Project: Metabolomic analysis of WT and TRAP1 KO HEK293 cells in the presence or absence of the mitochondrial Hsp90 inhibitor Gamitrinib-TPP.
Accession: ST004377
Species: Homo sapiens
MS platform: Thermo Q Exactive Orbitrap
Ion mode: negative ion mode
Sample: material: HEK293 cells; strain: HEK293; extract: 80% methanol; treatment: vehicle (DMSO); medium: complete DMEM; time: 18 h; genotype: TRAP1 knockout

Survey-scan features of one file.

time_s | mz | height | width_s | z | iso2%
519 | 293.045 | 5.6e4 | 19 | - | -
519 | 247.994 | 5.0e4 | 20 | - | -
519 | 364.038 | 4.5e4 | 12 | - | -
519 | 128.057 | 3.7e4 | 7 | - | -
519 | 116.039 | 3.6e4 | 11 | - | -
519 | 354.048 | 2.5e4 | 14 | - | -
519 | 118.023 | 2.3e4 | 16 | - | -
520 | 128.074 | 1.9e5 | 16 | - | -
520 | 301.042 | 1.5e5 | 15 | - | -
520 | 128.028 | 1.3e5 | 19 | - | -
520 | 128.047 | 7.7e4 | 14 | - | -
520 | 116.075 | 6.3e4 | 15 | - | -
520 | 191.031 | 5.2e4 | 11 | - | -
520 | 116.077 | 4.9e4 | 11 | - | -
520 | 437.049 | 4.5e4 | 15 | - | -
520 | 399.019 | 4.1e4 | 16 | - | -
520 | 339.015 | 3.1e4 | 10 | - | -
520 | 116.105 | 2.8e4 | 6 | - | -
520 | 116.080 | 2.8e4 | 18 | - | -
520 | 89.047 | 2.4e4 | 31 | - | -
520 | 117.031 | 2.3e4 | 39 | - | -
520 | 541.042 | 2.3e4 | 13 | - | -
521 | 280.104 | 2.1e5 | 14 | 1 | -
521 | 295.034 | 2.0e5 | 12 | - | -
521 | 446.059 | 1.0e5 | 9 | - | -
521 | 383.045 | 8.3e4 | 18 | - | -
521 | 597.086 | 7.1e4 | 7 | - | -
521 | 663.117 | 5.5e4 | 9 | - | -
521 | 452.066 | 5.0e4 | 12 | - | -
521 | 528.061 | 4.7e4 | 11 | - | -
521 | 488.043 | 4.6e4 | 9 | - | -
521 | 142.026 | 4.5e4 | 54 | - | -
521 | 506.070 | 3.8e4 | 9 | - | -
521 | 134.025 | 3.5e4 | 25 | - | -
523 | 581.112 | 1.9e5 | 9 | 1 | -
523 | 512.087 | 1.7e5 | 11 | 1 | -
523 | 327.997 | 7.5e4 | 9 | - | -
523 | 82.030 | 5.7e4 | 29 | - | -
523 | 732.142 | 5.6e4 | 9 | - | -
523 | 176.056 | 4.9e4 | 11 | - | -
